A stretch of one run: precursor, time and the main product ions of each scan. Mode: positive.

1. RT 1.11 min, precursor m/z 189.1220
86.0917 [999]; 132.0993 [535]; 143.1155 [106]

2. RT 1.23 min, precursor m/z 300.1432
156.0738 [999]; 110.0675 [817]; 86.0904 [300]; 157.0587 [225]; 115.0480 [173]; 227.1134 [139]; 143.1147 [122]; 173.0523 [94]; 209.1013 [77]; 166.0686 [76]

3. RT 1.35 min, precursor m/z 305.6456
110.0677 [999]; 84.0395 [505]; 221.1027 [282]; 215.1373 [272]; 70.0594 [193]; 249.0971 [188]; 176.0819 [175]; 102.0500 [115]; 166.0590 [114]; 267.1079 [107]

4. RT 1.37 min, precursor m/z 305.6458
110.0672 [999]; 84.0392 [465]; 221.1052 [238]; 70.0600 [199]; 215.1369 [184]; 102.0499 [149]; 249.0976 [134]; 267.1111 [132]; 176.0777 [125]; 84.0753 [105]

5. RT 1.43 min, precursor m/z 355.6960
110.0671 [999]; 129.1000 [294]; 267.1090 [247]; 240.1355 [190]; 215.1400 [181]; 84.0383 [171]; 239.1113 [168]; 84.0754 [166]; 141.0995 [162]; 70.0594 [156]

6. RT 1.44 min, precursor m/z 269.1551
136.0723 [999]; 129.0991 [679]; 84.0756 [388]; 91.0495 [348]; 119.0458 [331]; 147.0411 [137]; 239.1495 [120]; 240.1341 [95]; 137.0754 [81]; 84.0393 [75]

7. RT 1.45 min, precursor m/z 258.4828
129.0990 [999]; 84.0754 [663]; 127.0472 [382]; 147.1113 [319]; 130.0837 [299]; 246.1791 [234]; 70.0597 [220]; 226.1536 [205]; 104.0489 [126]; 227.1119 [116]

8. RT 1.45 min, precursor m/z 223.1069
120.0773 [999]; 148.0736 [429]; 166.0830 [270]; 147.1087 [151]; 129.0979 [149]; 130.0836 [137]; 86.0917 [116]; 84.0754 [93]; 173.1269 [89]; 121.0801 [74]

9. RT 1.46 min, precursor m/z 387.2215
129.0987 [999]; 226.1542 [871]; 104.0487 [633]; 70.0596 [296]; 84.0753 [251]; 130.0827 [234]; 325.2260 [212]; 147.1095 [167]; 286.1492 [162]; 246.1811 [161]

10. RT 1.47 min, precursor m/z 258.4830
129.0990 [999]; 84.0756 [619]; 127.0461 [472]; 130.0826 [361]; 147.1105 [321]; 226.1543 [212]; 70.0595 [195]; 246.1797 [155]; 227.1139 [143]; 104.0489 [140]

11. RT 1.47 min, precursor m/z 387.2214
226.1549 [999]; 129.0987 [952]; 256.1287 [539]; 104.0484 [519]; 286.1506 [386]; 84.0767 [348]; 70.0594 [345]; 215.1381 [303]; 385.2187 [262]; 325.2229 [239]

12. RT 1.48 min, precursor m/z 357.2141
129.0992 [999]; 84.0768 [332]; 110.0660 [234]; 240.1323 [226]; 84.0389 [213]; 258.1451 [175]; 70.0599 [167]; 86.0924 [141]; 116.0672 [128]; 147.1108 [100]

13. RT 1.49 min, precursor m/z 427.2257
110.0674 [999]; 251.1492 [320]; 223.1538 [314]; 84.0758 [302]; 129.0985 [258]; 352.1991 [198]; 290.1616 [172]; 70.0601 [161]; 258.1435 [156]; 199.1064 [141]

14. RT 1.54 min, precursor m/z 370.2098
110.0669 [999]; 223.1531 [301]; 84.0767 [268]; 86.0912 [258]; 178.1314 [179]; 130.0814 [159]; 348.1643 [152]; 229.1157 [141]; 70.0593 [117]; 111.0702 [117]

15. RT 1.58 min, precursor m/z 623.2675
129.0986 [999]; 540.0096 [873]; 240.1331 [784]; 355.1606 [773]; 623.2723 [731]; 272.1252 [472]; 558.0235 [432]; 84.0758 [402]; 442.1934 [374]; 477.9876 [368]

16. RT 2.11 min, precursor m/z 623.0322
540.0054 [999]; 623.0292 [957]; 558.0162 [718]; 477.9954 [472]; 455.9838 [430]; 475.9844 [298]; 478.9792 [239]; 393.9693 [222]

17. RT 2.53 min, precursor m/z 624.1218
622.0302 [999]; 540.0067 [192]; 136.0595 [114]; 558.0161 [98]; 477.9897 [77]; 475.9930 [62]; 289.9435 [53]; 448.0960 [41]; 130.0478 [41]

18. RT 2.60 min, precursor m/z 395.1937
120.0763 [999]; 237.1248 [153]; 187.1058 [135]; 221.1291 [128]; 121.0796 [112]; 110.0683 [104]; 113.0683 [98]; 131.0786 [83]; 199.0838 [64]; 227.0792 [59]

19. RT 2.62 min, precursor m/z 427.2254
136.0582 [999]; 110.0679 [205]; 152.0531 [178]; 112.0468 [158]; 251.1488 [103]; 129.0989 [85]; 70.0601 [75]; 137.0573 [62]; 84.0389 [58]; 216.0848 [50]

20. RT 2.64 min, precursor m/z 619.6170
136.0592 [999]; 112.0454 [680]; 540.0059 [329]; 216.0884 [310]; 81.0277 [210]; 137.0603 [160]; 477.9814 [138]; 475.9983 [135]; 152.0552 [134]; 331.9564 [111]

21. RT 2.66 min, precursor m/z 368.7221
129.0985 [999]; 84.0762 [383]; 226.1547 [349]; 244.1653 [340]; 70.0592 [337]; 110.0682 [129]; 141.0974 [108]; 131.0788 [104]; 323.2088 [98]; 130.0878 [93]

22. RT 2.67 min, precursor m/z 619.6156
136.0592 [999]; 112.0457 [852]; 152.0508 [330]; 540.0081 [310]; 216.0856 [271]; 81.0285 [143]; 558.0209 [133]; 477.9923 [131]; 393.9792 [122]; 129.0974 [121]

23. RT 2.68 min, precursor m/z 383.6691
129.0992 [999]; 84.0763 [746]; 88.0341 [563]; 86.0915 [362]; 185.0536 [348]; 240.1326 [340]; 136.0728 [320]; 260.1986 [270]; 268.1298 [189]; 112.0451 [187]

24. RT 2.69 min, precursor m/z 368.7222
129.0990 [999]; 226.1537 [534]; 70.0592 [350]; 84.0761 [271]; 244.1670 [248]; 110.0656 [140]; 227.1010 [104]; 147.1081 [98]; 199.1071 [80]; 169.0953 [80]

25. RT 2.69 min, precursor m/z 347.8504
110.0673 [999]; 129.0993 [564]; 225.0965 [437]; 201.1205 [396]; 130.0834 [331]; 84.0761 [330]; 195.0873 [325]; 147.1098 [315]; 197.1001 [234]; 86.0905 [231]

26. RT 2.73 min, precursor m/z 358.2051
110.0672 [999]; 129.0984 [892]; 86.0918 [721]; 84.0745 [462]; 70.0599 [280]; 147.1098 [246]; 226.1189 [231]; 181.0973 [186]; 209.0981 [181]; 130.0813 [178]

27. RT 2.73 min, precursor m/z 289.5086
129.0990 [999]; 86.0910 [571]; 136.0734 [570]; 84.0763 [381]; 70.0595 [297]; 175.1173 [274]; 72.0747 [269]; 110.0687 [130]; 116.0658 [130]; 216.1331 [128]

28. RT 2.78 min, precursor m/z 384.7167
244.1655 [999]; 183.1479 [543]; 70.0593 [496]; 155.0791 [439]; 102.0506 [386]; 211.1424 [328]; 84.0398 [302]; 173.0903 [299]; 325.1877 [258]; 147.1104 [238]

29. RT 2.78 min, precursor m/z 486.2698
155.0781 [999]; 380.2299 [872]; 127.0830 [776]; 244.1286 [590]; 283.1761 [584]; 70.0590 [415]; 195.1101 [368]; 129.1005 [337]; 126.0511 [235]; 477.2811 [226]

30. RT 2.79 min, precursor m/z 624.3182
622.0286 [999]; 136.0587 [244]; 157.0958 [187]; 540.0109 [142]; 112.0466 [130]; 152.0552 [118]; 129.0952 [81]; 81.0279 [81]; 244.1346 [78]; 216.0862 [73]

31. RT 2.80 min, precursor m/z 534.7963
155.0796 [999]; 127.0838 [930]; 380.2302 [582]; 70.0595 [543]; 283.1777 [444]; 126.0514 [424]; 195.1118 [284]; 244.1305 [281]; 98.0553 [240]; 477.2819 [233]

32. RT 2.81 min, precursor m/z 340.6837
120.0766 [999]; 207.1115 [704]; 147.1089 [320]; 162.0892 [278]; 248.1597 [239]; 130.0836 [227]; 144.0758 [224]; 129.0999 [211]; 110.0666 [190]; 84.0767 [178]

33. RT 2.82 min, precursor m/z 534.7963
155.0789 [999]; 127.0833 [934]; 70.0596 [500]; 380.2293 [472]; 244.1286 [438]; 126.0517 [378]; 283.1760 [365]; 252.1355 [233]; 129.0984 [231]; 526.2944 [212]

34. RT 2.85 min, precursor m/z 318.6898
136.0720 [999]; 129.0973 [700]; 110.0667 [491]; 84.0757 [267]; 119.0440 [244]; 147.0415 [205]; 239.1491 [195]; 91.0492 [180]; 240.1327 [133]; 181.0967 [102]

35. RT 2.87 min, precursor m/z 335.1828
281.1241 [999]; 263.1124 [480]; 124.0839 [354]; 235.1189 [318]; 110.0673 [229]; 264.0989 [209]; 120.0620 [193]; 209.1014 [182]; 320.1371 [175]; 282.1261 [169]

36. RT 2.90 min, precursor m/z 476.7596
110.0671 [999]; 166.0589 [562]; 237.1334 [540]; 251.1499 [336]; 227.1007 [303]; 258.1438 [303]; 129.0997 [291]; 223.1557 [284]; 220.1060 [279]; 209.1377 [256]

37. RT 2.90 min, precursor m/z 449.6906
209.1023 [999]; 110.0672 [423]; 192.0742 [324]; 181.1064 [318]; 70.0595 [312]; 230.1132 [283]; 213.0865 [220]; 166.0582 [202]; 308.1705 [134]; 209.1375 [122]

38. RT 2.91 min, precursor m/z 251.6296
241.1291 [999]; 175.1173 [564]; 86.0910 [384]; 70.0596 [294]; 223.1171 [258]; 242.1303 [163]; 185.1020 [160]; 116.0671 [153]; 112.0833 [147]; 129.0984 [147]

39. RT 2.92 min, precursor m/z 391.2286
129.0989 [999]; 86.0914 [953]; 72.0755 [846]; 70.0597 [688]; 84.0758 [628]; 141.0992 [369]; 157.0949 [366]; 185.1635 [353]; 226.1176 [328]; 244.1285 [310]

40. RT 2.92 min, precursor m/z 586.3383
185.1630 [999]; 213.1586 [702]; 436.7468 [644]; 86.0920 [442]; 437.2478 [432]; 480.2614 [359]; 129.0990 [322]; 72.0753 [227]; 480.7611 [210]; 157.0952 [207]

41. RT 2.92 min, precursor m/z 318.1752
110.0669 [999]; 237.1341 [601]; 166.0588 [471]; 84.0759 [359]; 220.1071 [334]; 130.0826 [311]; 129.0993 [292]; 70.0601 [282]; 251.1503 [222]; 209.1368 [213]

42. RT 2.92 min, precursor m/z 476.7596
110.0673 [999]; 166.0594 [571]; 237.1339 [546]; 223.1542 [343]; 220.1066 [324]; 129.0989 [317]; 258.1427 [300]; 84.0755 [290]; 251.1505 [287]; 130.0834 [249]

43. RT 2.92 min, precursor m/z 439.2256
110.0673 [999]; 215.1373 [536]; 70.0595 [300]; 72.0750 [269]; 143.1146 [249]; 227.1013 [248]; 221.1013 [222]; 199.1057 [208]; 356.1464 [201]; 267.1090 [196]

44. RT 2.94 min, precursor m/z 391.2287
129.0988 [999]; 72.0754 [905]; 86.0916 [859]; 70.0596 [702]; 84.0757 [669]; 141.0994 [366]; 157.0949 [319]; 185.1634 [284]; 130.0825 [277]; 147.1102 [275]

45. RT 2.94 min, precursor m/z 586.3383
185.1633 [999]; 213.1590 [701]; 436.7468 [519]; 86.0915 [425]; 129.0990 [314]; 437.2489 [292]; 72.0754 [287]; 461.2749 [284]; 480.2615 [223]; 412.2191 [218]

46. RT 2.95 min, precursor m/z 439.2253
110.0675 [999]; 215.1362 [470]; 72.0747 [416]; 70.0596 [415]; 227.1014 [392]; 354.1728 [352]; 356.1442 [334]; 143.1151 [307]; 396.1518 [257]; 199.1075 [256]

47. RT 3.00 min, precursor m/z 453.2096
120.0774 [999]; 177.0996 [500]; 110.0670 [316]; 129.0992 [306]; 70.0595 [292]; 195.0870 [164]; 116.0651 [158]; 136.0752 [142]; 84.0394 [138]; 255.1417 [135]

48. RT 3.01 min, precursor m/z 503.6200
129.0996 [999]; 84.0757 [518]; 110.0663 [471]; 86.0915 [318]; 72.0751 [254]; 185.1611 [229]; 234.1430 [229]; 321.1784 [217]; 147.1098 [190]; 493.2871 [179]

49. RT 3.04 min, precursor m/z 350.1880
156.0739 [999]; 110.0671 [774]; 187.1429 [503]; 86.0919 [490]; 189.0844 [222]; 129.0998 [156]; 102.0521 [138]; 142.1214 [137]; 84.0763 [128]; 70.0591 [127]

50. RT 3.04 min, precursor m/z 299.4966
156.0741 [999]; 159.0897 [897]; 110.0669 [811]; 129.0980 [450]; 132.0776 [370]; 84.0758 [346]; 170.0567 [326]; 130.0614 [289]; 186.1223 [156]; 284.1379 [128]

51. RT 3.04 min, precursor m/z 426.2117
244.1653 [999]; 237.1234 [565]; 136.0719 [420]; 217.0799 [414]; 129.0993 [347]; 147.1096 [338]; 102.0505 [265]; 86.0911 [213]; 84.0394 [201]; 181.0602 [182]

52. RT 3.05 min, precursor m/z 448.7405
159.0896 [999]; 156.0751 [480]; 110.0658 [382]; 129.0992 [269]; 115.0834 [228]; 284.1334 [163]; 132.0772 [155]; 84.0753 [132]; 86.0921 [131]; 186.1220 [124]

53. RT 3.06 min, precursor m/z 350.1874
156.0738 [999]; 110.0667 [851]; 187.1426 [377]; 86.0909 [367]; 189.0836 [156]; 269.1622 [143]; 217.0801 [126]; 142.1189 [119]; 129.1002 [112]; 74.0546 [108]

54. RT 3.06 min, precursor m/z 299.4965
156.0737 [999]; 159.0890 [832]; 110.0669 [734]; 129.0990 [502]; 130.0613 [365]; 132.0777 [307]; 170.0584 [260]; 84.0750 [216]; 284.1379 [192]; 227.1149 [175]

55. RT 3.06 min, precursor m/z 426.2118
244.1637 [999]; 237.1208 [574]; 136.0715 [511]; 217.0796 [503]; 129.0987 [464]; 102.0524 [356]; 84.0399 [290]; 181.0601 [284]; 147.1095 [282]; 245.0732 [258]

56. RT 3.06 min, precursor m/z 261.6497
120.0765 [999]; 129.0987 [830]; 116.0657 [385]; 84.0750 [367]; 86.0907 [228]; 226.1172 [223]; 209.0899 [197]; 184.1056 [172]; 103.0491 [103]; 70.0591 [100]

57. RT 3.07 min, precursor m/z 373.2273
129.0988 [999]; 84.0756 [561]; 201.1220 [545]; 86.0917 [431]; 240.1348 [261]; 260.1959 [211]; 156.0995 [198]; 258.1452 [114]; 141.0990 [100]; 110.0659 [92]

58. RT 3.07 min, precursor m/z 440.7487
110.0674 [999]; 84.0756 [634]; 129.0987 [471]; 120.0771 [312]; 70.0595 [304]; 167.0929 [273]; 235.1133 [257]; 195.0846 [239]; 213.0849 [219]; 86.0914 [196]

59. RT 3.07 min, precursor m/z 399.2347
286.1511 [999]; 399.2364 [584]; 70.0598 [180]; 209.0894 [126]; 268.1396 [117]; 129.0979 [114]; 110.0659 [103]; 271.1787 [100]; 240.1434 [95]; 251.1118 [93]

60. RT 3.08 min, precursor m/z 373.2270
129.0990 [999]; 84.0754 [603]; 201.1216 [509]; 86.0914 [502]; 240.1330 [210]; 156.0982 [173]; 260.1959 [135]; 88.0337 [103]; 141.0993 [85]; 243.1676 [65]

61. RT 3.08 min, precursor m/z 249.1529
84.0756 [999]; 129.0984 [796]; 86.0912 [309]; 240.1347 [232]; 110.0191 [108]; 85.0357 [90]; 141.0989 [84]; 85.0803 [76]; 241.1173 [71]; 113.1028 [69]

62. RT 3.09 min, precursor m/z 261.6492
120.0767 [999]; 129.0993 [701]; 84.0757 [542]; 116.0666 [337]; 86.0914 [332]; 184.1056 [153]; 139.0826 [116]; 130.1031 [95]; 103.0482 [85]; 209.0926 [81]

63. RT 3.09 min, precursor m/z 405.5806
129.0989 [999]; 84.0754 [413]; 70.0595 [259]; 86.0914 [180]; 110.0664 [140]; 197.1638 [136]; 240.1331 [135]; 222.1209 [67]; 120.0769 [66]; 72.0744 [59]

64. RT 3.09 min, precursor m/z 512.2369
110.0669 [999]; 116.0664 [449]; 136.0721 [261]; 70.0598 [242]; 84.0384 [174]; 120.0778 [158]; 155.0817 [144]; 129.0974 [143]; 102.0499 [135]; 86.0919 [119]

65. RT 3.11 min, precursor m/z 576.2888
110.0675 [999]; 348.1670 [380]; 129.0984 [309]; 320.1707 [219]; 321.1761 [219]; 234.1426 [208]; 371.1555 [179]; 576.2871 [159]; 84.0762 [159]; 147.1102 [139]

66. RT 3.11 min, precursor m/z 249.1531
84.0758 [999]; 129.0992 [574]; 86.0914 [552]; 113.1042 [294]; 85.0356 [134]; 240.1319 [133]; 222.1213 [118]; 110.0677 [101]; 243.1720 [90]; 130.1043 [82]

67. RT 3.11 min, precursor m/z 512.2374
110.0668 [999]; 136.0714 [391]; 116.0665 [350]; 70.0594 [195]; 267.1108 [180]; 102.0518 [155]; 86.0910 [130]; 155.0789 [125]; 129.0982 [113]; 84.0752 [102]

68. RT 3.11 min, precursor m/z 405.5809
129.0984 [999]; 84.0751 [311]; 86.0914 [209]; 120.0778 [183]; 240.1355 [167]; 70.0601 [155]; 110.0681 [132]; 386.1782 [101]; 102.0503 [79]; 84.0393 [78]

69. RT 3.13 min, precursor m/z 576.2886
110.0675 [999]; 348.1656 [451]; 321.1759 [224]; 129.0993 [223]; 234.1428 [210]; 576.2886 [191]; 320.1697 [190]; 84.0769 [149]; 371.1571 [146]; 130.0822 [138]

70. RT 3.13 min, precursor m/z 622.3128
203.1010 [999]; 70.0597 [243]; 231.0956 [240]; 540.0079 [160]; 204.1034 [122]; 187.1051 [95]; 129.0994 [91]; 332.1456 [60]; 601.2940 [60]; 359.1553 [55]

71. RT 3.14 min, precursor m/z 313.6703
110.0676 [999]; 129.0993 [445]; 156.0748 [433]; 86.0909 [405]; 197.1272 [282]; 120.0771 [250]; 84.0389 [223]; 141.0634 [187]; 136.0745 [137]; 209.1031 [115]

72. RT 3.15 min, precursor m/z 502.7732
474.2307 [999]; 86.0915 [975]; 101.0662 [945]; 446.2374 [937]; 157.1307 [773]; 118.0821 [718]; 280.1638 [712]; 345.1884 [644]; 189.1225 [636]; 187.1063 [631]

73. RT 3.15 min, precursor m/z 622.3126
203.1009 [999]; 540.0038 [260]; 129.1000 [241]; 231.0967 [199]; 70.0584 [185]; 240.1360 [166]; 110.0672 [132]; 230.1135 [118]; 589.2504 [116]; 477.9907 [98]

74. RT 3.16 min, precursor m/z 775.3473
302.1346 [999]; 456.2103 [212]; 213.0871 [174]; 355.1586 [151]; 86.0911 [146]; 303.1377 [126]; 403.1840 [122]; 286.1361 [108]; 171.0740 [107]; 326.1012 [85]

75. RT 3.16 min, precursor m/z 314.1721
110.0673 [999]; 86.0921 [528]; 129.1001 [383]; 197.1273 [382]; 84.0758 [362]; 84.0385 [323]; 209.1388 [206]; 120.0765 [187]; 136.0715 [151]; 72.0732 [144]

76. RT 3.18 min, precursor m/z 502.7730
86.0911 [999]; 84.0389 [755]; 474.2330 [739]; 101.0658 [699]; 280.1638 [679]; 118.0824 [599]; 345.1901 [504]; 187.1053 [463]; 157.1313 [427]; 72.0753 [385]

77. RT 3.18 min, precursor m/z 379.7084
136.0727 [999]; 159.1102 [518]; 235.1446 [278]; 129.0982 [230]; 310.1786 [190]; 147.1094 [162]; 84.0749 [123]; 130.0830 [119]; 137.0776 [102]; 72.0755 [94]

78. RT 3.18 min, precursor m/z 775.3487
302.1355 [999]; 355.1626 [238]; 86.0923 [208]; 185.0885 [182]; 213.0856 [140]; 129.0993 [109]; 456.2120 [104]; 155.0802 [101]; 403.1864 [101]; 274.1046 [95]

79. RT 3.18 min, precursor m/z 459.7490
130.0833 [999]; 86.0913 [644]; 113.0675 [396]; 175.1042 [396]; 115.0829 [375]; 269.1245 [311]; 132.0986 [299]; 74.0564 [267]; 251.1142 [254]; 129.1003 [235]

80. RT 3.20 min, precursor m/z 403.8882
237.1342 [999]; 110.0669 [725]; 129.0987 [717]; 166.0592 [571]; 70.0596 [347]; 350.2184 [336]; 84.0756 [332]; 220.1066 [331]; 209.1386 [280]; 251.1491 [275]

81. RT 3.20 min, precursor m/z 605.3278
237.1333 [999]; 166.0592 [730]; 129.0994 [552]; 110.0679 [521]; 350.2184 [411]; 220.1073 [375]; 251.1504 [330]; 209.1392 [316]; 240.1326 [245]; 356.1466 [243]

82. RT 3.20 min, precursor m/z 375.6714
129.0990 [999]; 185.0540 [445]; 86.0916 [415]; 84.0747 [363]; 260.1958 [289]; 104.0492 [258]; 88.0338 [233]; 240.1357 [221]; 219.0794 [175]; 130.1017 [175]

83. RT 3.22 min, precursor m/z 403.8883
237.1337 [999]; 110.0674 [934]; 129.0987 [883]; 166.0591 [718]; 350.2191 [422]; 220.1071 [383]; 84.0755 [368]; 209.1391 [335]; 70.0598 [316]; 251.1496 [278]

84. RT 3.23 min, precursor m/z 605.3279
237.1340 [999]; 110.0674 [627]; 166.0586 [497]; 129.0997 [481]; 209.1395 [437]; 220.1072 [414]; 350.2165 [389]; 356.1446 [286]; 227.1032 [284]; 291.1445 [225]

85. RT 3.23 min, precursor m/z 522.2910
185.1629 [999]; 86.0918 [521]; 129.0983 [512]; 72.0754 [417]; 213.1585 [411]; 284.1245 [384]; 157.0943 [298]; 244.1297 [263]; 185.0904 [253]; 70.0601 [224]

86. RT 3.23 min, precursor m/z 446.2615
86.0916 [999]; 219.1319 [712]; 201.1214 [505]; 173.1264 [486]; 132.0981 [442]; 171.1116 [419]; 315.1664 [419]; 198.0847 [417]; 188.1011 [398]; 258.1468 [267]

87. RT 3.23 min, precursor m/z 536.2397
145.0939 [999]; 173.0900 [689]; 104.0476 [644]; 291.1426 [631]; 233.1116 [582]; 247.0735 [430]; 175.0900 [246]; 127.0824 [242]; 201.0663 [176]; 187.1065 [154]

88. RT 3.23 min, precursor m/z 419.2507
171.0741 [999]; 116.0670 [759]; 72.0758 [677]; 161.0901 [665]; 189.0846 [570]; 173.1262 [453]; 143.0787 [361]; 231.1700 [358]; 270.1441 [352]; 98.0545 [172]

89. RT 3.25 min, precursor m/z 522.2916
185.1632 [999]; 86.0919 [576]; 129.0993 [566]; 213.1575 [409]; 244.1291 [324]; 284.1242 [294]; 70.0595 [286]; 372.6969 [278]; 185.0898 [253]; 72.0751 [238]

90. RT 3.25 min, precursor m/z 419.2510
171.0742 [999]; 116.0668 [697]; 72.0754 [679]; 189.0857 [655]; 161.0892 [599]; 173.1263 [420]; 231.1711 [299]; 270.1448 [268]; 143.0786 [260]; 132.0987 [164]

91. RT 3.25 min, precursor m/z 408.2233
201.1222 [999]; 86.0919 [315]; 386.1783 [214]; 136.0719 [178]; 156.0982 [123]; 141.0993 [120]; 272.1355 [118]; 237.1357 [109]; 165.0526 [106]; 166.0589 [100]

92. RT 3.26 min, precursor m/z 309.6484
120.0769 [999]; 110.0671 [599]; 156.0739 [422]; 201.1199 [220]; 243.1091 [169]; 103.0498 [158]; 86.0911 [86]; 129.0976 [83]; 225.0957 [80]; 121.0798 [58]

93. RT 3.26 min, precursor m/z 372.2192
129.0995 [999]; 173.1268 [889]; 86.0924 [559]; 229.1526 [547]; 84.0756 [306]; 70.0596 [242]; 186.1231 [240]; 84.0379 [224]; 120.0765 [147]; 110.0684 [135]

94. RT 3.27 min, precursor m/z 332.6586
156.0740 [999]; 136.0725 [680]; 110.0672 [459]; 235.1176 [304]; 253.1288 [275]; 120.0770 [223]; 237.1222 [222]; 74.0551 [124]; 192.1003 [124]; 70.0593 [97]

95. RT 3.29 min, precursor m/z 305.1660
129.0992 [999]; 84.0756 [463]; 86.0915 [348]; 173.1267 [345]; 209.0903 [187]; 226.1174 [148]; 120.0767 [127]; 184.1058 [112]; 244.1283 [95]; 130.1026 [86]

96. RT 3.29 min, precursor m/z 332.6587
156.0742 [999]; 136.0730 [831]; 110.0675 [559]; 253.1288 [314]; 120.0774 [281]; 235.1190 [279]; 237.1224 [259]; 239.1125 [199]; 70.0595 [183]; 174.0905 [135]

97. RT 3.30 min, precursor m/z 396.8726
120.0772 [999]; 110.0673 [283]; 201.1223 [194]; 103.0501 [121]; 225.0976 [116]; 84.0394 [77]; 121.0801 [72]; 129.0985 [71]; 130.0829 [71]; 84.0758 [71]

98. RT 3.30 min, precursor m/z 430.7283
201.1224 [999]; 86.0915 [365]; 156.0991 [171]; 400.1924 [150]; 197.1036 [138]; 129.1002 [124]; 120.0774 [113]; 202.1246 [112]; 115.0832 [91]; 383.1687 [84]

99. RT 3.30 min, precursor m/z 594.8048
120.0776 [999]; 110.0671 [687]; 263.1007 [582]; 235.1058 [437]; 147.1091 [416]; 129.0975 [292]; 130.0821 [269]; 84.0762 [252]; 589.3278 [251]; 201.1225 [236]

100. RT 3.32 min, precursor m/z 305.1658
129.0989 [999]; 84.0756 [551]; 86.0915 [321]; 173.1267 [311]; 209.0912 [195]; 226.1176 [155]; 120.0770 [142]; 184.1066 [93]; 244.1287 [69]; 294.1816 [63]

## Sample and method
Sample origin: Homo sapiens
MS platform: maXis
Extract: ethyl acetate and methanol
Method: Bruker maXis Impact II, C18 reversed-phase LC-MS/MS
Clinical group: cystic fibrosis
Material: sputum
Title: Longitudinal CF Sputum Samples
